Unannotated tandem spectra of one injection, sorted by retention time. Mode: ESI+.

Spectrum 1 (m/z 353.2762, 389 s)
93.076 : 5; 95.090 : 6; 107.092 : 7; 109.105 : 5; 121.103 : 7
131.088 : 5; 135.122 : 7; 161.137 : 4; 165.094 : 19; 179.038 : 100
180.040 : 13; 197.049 : 8; 353.273 : 12

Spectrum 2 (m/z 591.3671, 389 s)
104.112 : 5; 116.076 : 7; 188.147 : 30; 189.149 : 5; 222.131 : 62
223.134 : 8; 229.161 : 10; 335.215 : 100; 336.218 : 25; 343.170 : 5
344.173 : 5; 363.210 : 39; 364.213 : 15; 476.290 : 8; 477.298 : 5
503.321 : 6; 589.827 : 9; 591.371 : 9

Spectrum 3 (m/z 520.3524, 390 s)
86.101 : 5; 104.112 : 25; 125.004 : 7; 184.077 : 100; 185.080 : 6

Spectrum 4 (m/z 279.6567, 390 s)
81.075 : 29; 86.102 : 25; 95.091 : 35; 104.111 : 100; 109.107 : 22
112.996 : 43; 125.004 : 42; 131.006 : 32; 135.122 : 20; 136.936 : 20
149.017 : 26; 154.946 : 26; 172.958 : 26; 180.961 : 26; 184.078 : 96
198.971 : 38; 216.982 : 17; 240.106 : 19

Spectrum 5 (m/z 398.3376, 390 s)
81.076 : 9; 85.034 : 100; 95.091 : 7; 107.092 : 8; 119.090 : 7
121.104 : 11; 123.122 : 8; 133.103 : 9; 135.119 : 9; 144.107 : 16
145.106 : 8; 147.121 : 10; 149.136 : 9; 159.118 : 9; 161.136 : 13
175.154 : 7; 339.260 : 15; 379.318 : 12

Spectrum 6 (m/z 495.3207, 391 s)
95.091 : 46; 107.090 : 24; 126.026 : 28; 131.090 : 24; 145.104 : 27
149.099 : 53; 161.139 : 27; 165.095 : 44; 184.077 : 49; 188.149 : 33
189.129 : 24; 222.132 : 100; 227.151 : 39; 258.117 : 31; 327.200 : 47
335.213 : 76; 411.249 : 64; 493.311 : 35

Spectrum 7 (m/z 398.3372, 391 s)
81.074 : 7; 85.034 : 100; 86.039 : 10; 105.076 : 9; 107.090 : 7
109.107 : 14; 121.105 : 9; 133.106 : 11; 135.120 : 17; 144.107 : 17
145.106 : 11; 147.121 : 14; 159.122 : 9; 171.123 : 10; 187.153 : 10
339.255 : 8; 379.315 : 20; 380.319 : 8

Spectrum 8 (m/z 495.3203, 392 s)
130.070 : 10; 161.136 : 5; 165.097 : 6; 179.074 : 6; 184.078 : 6
188.147 : 36; 189.150 : 6; 222.131 : 100; 223.135 : 17; 258.120 : 9
327.198 : 6; 333.242 : 4; 335.214 : 49; 336.219 : 8; 363.210 : 5
462.273 : 5; 493.298 : 9

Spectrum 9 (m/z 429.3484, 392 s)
95.090 : 16; 109.106 : 15; 133.105 : 16; 135.122 : 15; 145.104 : 23
147.121 : 23; 159.122 : 30; 161.136 : 16; 171.120 : 13; 173.135 : 18
183.120 : 15; 213.167 : 18; 255.212 : 26; 303.237 : 17; 317.250 : 17
353.249 : 17; 411.328 : 100; 412.332 : 20

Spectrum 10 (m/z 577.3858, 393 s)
97.069 : 9; 109.069 : 12; 141.023 : 46; 147.121 : 5; 149.101 : 5
159.034 : 10; 203.147 : 11; 253.199 : 8; 257.194 : 30; 258.196 : 5
271.209 : 14; 272.213 : 5; 365.323 : 13; 383.334 : 100; 384.337 : 32
385.343 : 4; 401.344 : 29; 402.347 : 9

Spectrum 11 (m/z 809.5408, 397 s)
117.095 : 18; 131.074 : 51; 737.503 : 100; 738.509 : 48; 739.510 : 19

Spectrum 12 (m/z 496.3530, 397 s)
121.106 : 5; 125.004 : 7; 131.074 : 9; 184.077 : 100; 185.079 : 5
425.341 : 6

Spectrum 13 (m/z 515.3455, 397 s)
104.111 : 7; 117.095 : 5; 123.045 : 6; 126.027 : 12; 131.075 : 28
151.082 : 5; 184.076 : 10; 495.305 : 5; 512.305 : 4; 513.321 : 100

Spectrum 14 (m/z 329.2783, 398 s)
81.075 : 59; 93.074 : 32; 95.091 : 100; 107.090 : 33; 109.106 : 78
119.090 : 27; 121.106 : 62; 123.121 : 33; 131.090 : 22; 133.106 : 34
135.121 : 56; 139.116 : 19; 145.106 : 21; 147.121 : 20; 149.137 : 22
161.136 : 24; 261.225 : 41; 279.236 : 46

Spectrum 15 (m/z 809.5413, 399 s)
131.075 : 55; 132.079 : 13; 351.251 : 23; 737.502 : 100; 738.507 : 40
739.509 : 15

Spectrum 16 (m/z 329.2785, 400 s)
67.060 : 26; 81.075 : 48; 93.075 : 33; 95.090 : 100; 107.091 : 32
109.105 : 89; 121.106 : 52; 123.121 : 32; 131.090 : 21; 133.106 : 41
135.122 : 39; 139.115 : 22; 145.105 : 29; 147.121 : 32; 149.137 : 23
161.138 : 27; 261.224 : 20; 279.235 : 33

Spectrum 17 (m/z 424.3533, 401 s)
81.075 : 5; 85.033 : 100; 86.037 : 7; 93.076 : 6; 95.091 : 6
107.091 : 5; 109.109 : 6; 119.091 : 5; 121.104 : 6; 133.106 : 8
135.120 : 5; 144.106 : 25; 147.120 : 7; 149.101 : 6; 149.138 : 5
151.080 : 22; 189.130 : 6; 191.109 : 11

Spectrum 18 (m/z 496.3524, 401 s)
86.101 : 4; 104.112 : 25; 125.004 : 6; 184.077 : 100; 185.081 : 5
313.277 : 5; 478.331 : 4

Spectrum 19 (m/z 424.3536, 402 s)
85.034 : 100; 95.091 : 14; 105.074 : 15; 107.090 : 13; 109.106 : 19
122.033 : 12; 133.103 : 25; 135.122 : 12; 144.105 : 19; 147.122 : 15
149.100 : 26; 151.080 : 28; 159.119 : 10; 161.137 : 14; 165.096 : 16
189.168 : 13; 335.193 : 21; 353.198 : 18

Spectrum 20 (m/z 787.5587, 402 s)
103.079 : 18; 117.095 : 14; 131.075 : 100; 132.078 : 8; 175.137 : 9
189.116 : 12; 319.229 : 5

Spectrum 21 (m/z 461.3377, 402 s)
105.075 : 12; 107.089 : 10; 109.107 : 18; 119.090 : 15; 132.106 : 13
133.106 : 13; 135.122 : 16; 147.120 : 12; 149.101 : 80; 151.080 : 100
152.083 : 13; 165.095 : 17; 175.116 : 13; 177.093 : 11; 189.131 : 63
191.110 : 30; 205.126 : 18; 411.362 : 15

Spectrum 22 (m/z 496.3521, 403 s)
86.101 : 5; 104.112 : 24; 125.004 : 6; 184.077 : 100; 185.081 : 6
313.276 : 5; 478.334 : 4

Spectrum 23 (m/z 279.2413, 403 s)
67.060 : 23; 79.061 : 16; 81.075 : 93; 82.078 : 11; 93.075 : 30
95.091 : 100; 105.076 : 9; 107.090 : 18; 109.105 : 31; 121.105 : 15
123.122 : 14; 131.089 : 21; 133.105 : 14; 135.122 : 31; 145.105 : 12
147.122 : 12; 149.136 : 11; 279.237 : 13

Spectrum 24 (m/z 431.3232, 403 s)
95.092 : 17; 97.105 : 24; 106.054 : 46; 109.105 : 16; 135.120 : 17
145.065 : 100; 149.100 : 71; 159.122 : 18; 161.137 : 19; 163.077 : 20
175.114 : 27; 189.131 : 21; 251.241 : 22; 280.268 : 29; 298.275 : 15
307.264 : 36; 333.151 : 19; 397.319 : 15

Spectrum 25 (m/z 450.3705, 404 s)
81.075 : 48; 85.034 : 53; 93.076 : 28; 107.090 : 23; 109.106 : 63
123.049 : 48; 135.121 : 26; 137.136 : 27; 144.107 : 62; 145.106 : 29
149.101 : 89; 150.106 : 26; 161.135 : 31; 175.117 : 32; 177.167 : 22
189.132 : 100; 447.321 : 28; 448.347 : 53

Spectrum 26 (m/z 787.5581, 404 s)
103.081 : 12; 115.083 : 4; 117.096 : 19; 131.075 : 100; 132.078 : 6
175.135 : 8; 189.116 : 12; 233.178 : 4; 277.221 : 6; 279.233 : 5
319.231 : 7; 441.336 : 5; 471.245 : 5; 495.303 : 11; 701.465 : 4
785.446 : 7

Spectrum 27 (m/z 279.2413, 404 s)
67.060 : 36; 79.060 : 25; 81.075 : 73; 83.091 : 8; 91.059 : 11
93.075 : 12; 95.091 : 100; 105.072 : 7; 107.090 : 16; 109.106 : 27
121.106 : 14; 123.120 : 13; 131.089 : 12; 133.104 : 8; 135.119 : 15
145.106 : 15; 149.136 : 9; 159.121 : 9

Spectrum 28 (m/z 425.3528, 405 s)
85.034 : 9; 121.106 : 6; 123.122 : 7; 135.123 : 5; 149.101 : 100
150.104 : 6; 151.080 : 8; 174.107 : 5; 175.117 : 15; 189.131 : 34
190.134 : 5; 203.148 : 12; 257.194 : 7; 335.189 : 4

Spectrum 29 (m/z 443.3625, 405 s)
95.092 : 7; 109.106 : 9; 123.122 : 7; 135.121 : 8; 145.106 : 9
147.120 : 6; 149.100 : 100; 149.135 : 7; 150.103 : 13; 151.081 : 13
159.122 : 8; 165.095 : 28; 175.116 : 11; 189.131 : 56; 190.135 : 7
191.111 : 7; 203.146 : 14; 425.342 : 19

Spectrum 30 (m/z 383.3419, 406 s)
81.075 : 45; 95.090 : 36; 105.075 : 37; 107.090 : 39; 109.106 : 32
121.105 : 37; 133.106 : 64; 135.121 : 29; 143.089 : 28; 145.105 : 100
147.122 : 81; 157.106 : 95; 159.121 : 98; 161.137 : 43; 173.137 : 41
199.153 : 32; 213.168 : 30; 365.323 : 45

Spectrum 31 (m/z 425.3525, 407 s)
85.034 : 8; 121.106 : 6; 145.106 : 11; 147.122 : 6; 149.100 : 100
150.105 : 11; 159.119 : 6; 161.136 : 6; 174.107 : 6; 175.115 : 13
189.132 : 53; 190.135 : 6; 203.147 : 12; 213.167 : 9; 215.186 : 6
309.261 : 16; 310.261 : 8; 355.266 : 9

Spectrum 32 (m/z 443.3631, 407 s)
107.091 : 6; 109.105 : 5; 121.109 : 5; 123.122 : 5; 133.106 : 5
135.121 : 7; 145.107 : 5; 149.101 : 100; 150.104 : 11; 151.082 : 9
161.137 : 7; 163.115 : 4; 175.116 : 17; 189.131 : 57; 190.136 : 9
191.110 : 7; 203.147 : 13; 425.347 : 5

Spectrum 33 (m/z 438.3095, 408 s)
155.014 : 7; 165.097 : 5; 266.288 : 100; 267.292 : 21; 284.298 : 18
285.303 : 5; 364.264 : 8; 420.291 : 5

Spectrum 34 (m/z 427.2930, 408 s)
81.074 : 5; 107.091 : 4; 121.106 : 5; 123.122 : 5; 133.107 : 5
135.122 : 8; 145.107 : 6; 147.121 : 7; 149.100 : 100; 150.106 : 11
151.079 : 8; 165.095 : 7; 175.114 : 15; 189.131 : 46; 190.132 : 6
191.111 : 6; 203.147 : 13; 425.352 : 5

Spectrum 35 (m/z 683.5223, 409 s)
352.183 : 26; 353.178 : 100; 681.484 : 33

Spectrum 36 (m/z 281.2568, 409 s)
79.059 : 24; 81.075 : 72; 83.091 : 45; 91.059 : 25; 93.075 : 40
95.090 : 100; 97.106 : 34; 105.074 : 35; 107.090 : 41; 109.106 : 62
119.091 : 36; 121.106 : 43; 123.121 : 22; 133.106 : 45; 135.121 : 33
147.121 : 36; 149.136 : 27; 161.137 : 29

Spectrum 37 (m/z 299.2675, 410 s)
79.059 : 20; 81.075 : 53; 83.091 : 37; 91.060 : 20; 93.075 : 35
95.091 : 100; 97.106 : 35; 105.074 : 25; 107.090 : 40; 109.106 : 57
119.090 : 33; 121.106 : 47; 123.121 : 23; 133.105 : 45; 135.121 : 43
147.121 : 39; 149.137 : 32; 161.137 : 30

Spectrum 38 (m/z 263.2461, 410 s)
79.059 : 22; 81.075 : 52; 91.059 : 25; 93.074 : 41; 95.090 : 100
105.074 : 34; 107.090 : 39; 109.106 : 45; 119.090 : 21; 121.105 : 34
123.122 : 24; 133.106 : 39; 135.121 : 35; 147.122 : 13; 149.138 : 20
161.136 : 21; 189.167 : 11; 245.228 : 18

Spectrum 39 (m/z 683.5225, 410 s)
126.026 : 10; 335.172 : 16; 349.147 : 7; 351.182 : 16; 352.183 : 27
353.180 : 100; 354.183 : 11; 355.212 : 6; 383.223 : 7; 383.257 : 8
384.231 : 8; 385.201 : 6; 387.185 : 7; 680.428 : 13; 680.470 : 15
680.936 : 10; 681.396 : 9; 681.489 : 34

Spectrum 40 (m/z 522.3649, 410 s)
104.112 : 23; 125.005 : 5; 184.077 : 100; 185.081 : 6; 339.293 : 5
504.347 : 5; 522.358 : 22

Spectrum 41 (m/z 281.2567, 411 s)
69.076 : 31; 81.075 : 67; 83.091 : 54; 91.059 : 29; 93.075 : 51
95.091 : 100; 97.106 : 33; 105.075 : 46; 107.090 : 49; 109.106 : 72
119.090 : 46; 121.106 : 45; 123.122 : 29; 133.106 : 53; 135.121 : 34
147.121 : 47; 149.136 : 28; 161.136 : 28

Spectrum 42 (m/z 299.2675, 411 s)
69.076 : 27; 81.075 : 60; 83.091 : 54; 91.059 : 22; 93.075 : 41
95.090 : 100; 97.106 : 44; 105.074 : 28; 107.090 : 48; 109.106 : 61
119.090 : 35; 121.106 : 45; 123.122 : 25; 133.105 : 46; 135.121 : 41
147.121 : 41; 149.137 : 35; 161.137 : 20

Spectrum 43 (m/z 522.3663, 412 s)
86.101 : 6; 104.112 : 25; 125.005 : 6; 131.075 : 5; 184.077 : 100
185.081 : 5; 504.346 : 5

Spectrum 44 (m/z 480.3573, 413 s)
86.102 : 25; 104.112 : 76; 105.114 : 7; 123.120 : 6; 125.005 : 47
137.137 : 6; 149.101 : 11; 165.095 : 60; 166.066 : 9; 181.030 : 28
184.077 : 100; 185.082 : 7; 203.110 : 10; 205.125 : 12; 231.141 : 11
240.103 : 29; 356.151 : 14; 425.343 : 8

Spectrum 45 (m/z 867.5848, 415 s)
117.096 : 25; 131.075 : 100; 132.077 : 23; 385.349 : 26; 795.542 : 66
796.546 : 42

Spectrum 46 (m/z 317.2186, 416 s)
81.075 : 28; 93.073 : 36; 107.091 : 25; 119.090 : 40; 133.104 : 49
173.136 : 24; 175.152 : 25; 243.094 : 63; 245.235 : 23; 261.103 : 100

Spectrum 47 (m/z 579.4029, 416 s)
135.120 : 10; 141.022 : 52; 147.122 : 9; 159.033 : 11; 161.137 : 8
179.183 : 7; 187.152 : 15; 201.165 : 8; 203.183 : 7; 241.199 : 20
255.214 : 16; 259.210 : 14; 273.225 : 8; 367.339 : 100; 368.342 : 31
385.349 : 57; 386.352 : 22; 577.364 : 10

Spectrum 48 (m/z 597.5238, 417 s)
83.091 : 18; 97.106 : 29; 111.121 : 27; 125.137 : 14; 133.106 : 14
147.121 : 17; 149.136 : 15; 151.116 : 15; 161.137 : 18; 163.152 : 14
165.133 : 17; 175.152 : 18; 179.147 : 26; 193.163 : 17; 245.229 : 66
263.241 : 100; 264.244 : 19; 281.251 : 51

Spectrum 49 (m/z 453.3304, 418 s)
109.106 : 11; 115.041 : 100; 123.049 : 14; 131.006 : 11; 135.124 : 8
137.064 : 23; 137.100 : 8; 147.120 : 12; 149.018 : 13; 163.077 : 8
165.095 : 29; 191.112 : 12; 198.128 : 12; 203.108 : 11; 205.126 : 8
353.180 : 16; 355.216 : 10; 361.273 : 29

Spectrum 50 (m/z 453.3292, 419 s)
81.076 : 25; 95.090 : 35; 109.110 : 18; 115.042 : 78; 135.122 : 30
137.062 : 35; 151.078 : 30; 159.122 : 28; 163.078 : 15; 165.096 : 100
177.097 : 15; 191.113 : 26; 205.127 : 43; 215.111 : 17; 320.087 : 15
337.215 : 17; 353.179 : 18; 357.283 : 26

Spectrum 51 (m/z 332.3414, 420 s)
91.059 : 73; 92.063 : 6; 240.272 : 100; 241.276 : 17

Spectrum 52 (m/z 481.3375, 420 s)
95.089 : 11; 104.111 : 15; 137.135 : 10; 149.102 : 22; 161.136 : 12
165.096 : 100; 184.077 : 26; 187.041 : 41; 191.112 : 10; 203.107 : 12
205.124 : 20; 224.096 : 66; 231.142 : 13; 236.087 : 12; 317.249 : 60
318.252 : 18; 464.279 : 10; 479.307 : 10

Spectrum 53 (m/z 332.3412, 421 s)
91.059 : 80; 92.062 : 6; 240.272 : 100; 241.275 : 15

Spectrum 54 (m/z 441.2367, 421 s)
95.090 : 16; 107.091 : 17; 109.106 : 18; 123.121 : 18; 133.105 : 25
144.085 : 17; 147.121 : 18; 149.100 : 100; 149.138 : 19; 151.080 : 13
159.118 : 14; 165.096 : 61; 174.111 : 15; 175.153 : 19; 189.132 : 55
203.147 : 16; 337.209 : 31; 426.202 : 13

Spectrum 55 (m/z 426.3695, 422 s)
85.033 : 100; 86.103 : 12; 132.104 : 14; 133.105 : 11; 135.121 : 10
144.103 : 14; 147.121 : 18; 149.101 : 24; 149.136 : 17; 151.079 : 12
165.096 : 13; 175.152 : 10; 189.131 : 15; 199.151 : 13; 277.224 : 10
337.210 : 30; 355.218 : 23; 367.288 : 21

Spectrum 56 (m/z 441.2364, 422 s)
95.092 : 18; 109.105 : 18; 123.122 : 17; 133.105 : 17; 135.122 : 30
145.107 : 19; 147.121 : 31; 149.101 : 58; 149.137 : 21; 150.102 : 19
151.080 : 18; 159.120 : 18; 161.136 : 17; 165.096 : 100; 175.114 : 21
189.129 : 61; 203.112 : 21; 337.205 : 21

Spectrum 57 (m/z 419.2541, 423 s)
95.091 : 16; 107.090 : 13; 109.107 : 18; 121.105 : 10; 123.122 : 17
133.104 : 9; 135.121 : 14; 147.122 : 11; 149.136 : 9; 161.137 : 21
175.152 : 9; 181.091 : 9; 195.106 : 10; 197.084 : 100; 198.089 : 10
219.105 : 11; 235.098 : 14; 399.329 : 25

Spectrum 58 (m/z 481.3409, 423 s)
104.112 : 16; 109.107 : 11; 133.104 : 12; 137.138 : 10; 149.100 : 23
165.095 : 100; 166.097 : 18; 179.108 : 10; 184.074 : 14; 187.152 : 10
203.114 : 16; 205.126 : 29; 224.094 : 13; 231.144 : 17; 317.247 : 17
425.340 : 13; 426.347 : 11; 479.288 : 16

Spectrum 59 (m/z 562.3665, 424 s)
103.080 : 15; 117.095 : 17; 131.075 : 64; 132.107 : 7; 141.097 : 7
147.121 : 7; 175.148 : 8; 194.110 : 6; 230.123 : 13; 233.173 : 6
259.141 : 7; 288.162 : 10; 353.252 : 8; 491.302 : 12; 526.342 : 100
526.847 : 55; 527.343 : 16; 559.308 : 8

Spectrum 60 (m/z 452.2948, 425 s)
81.076 : 19; 95.090 : 21; 107.090 : 13; 109.105 : 16; 120.016 : 26
121.000 : 15; 121.106 : 19; 123.049 : 8; 123.121 : 10; 134.031 : 7
138.027 : 51; 149.136 : 23; 161.137 : 7; 162.027 : 100; 163.032 : 11
180.038 : 11; 280.302 : 9; 337.276 : 10

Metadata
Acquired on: impact
Study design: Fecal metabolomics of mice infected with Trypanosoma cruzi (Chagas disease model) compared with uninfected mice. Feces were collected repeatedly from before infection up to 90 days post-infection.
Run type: pooled QC
Method: LC-MS C18 positive ESI, maXis Impact
MassIVE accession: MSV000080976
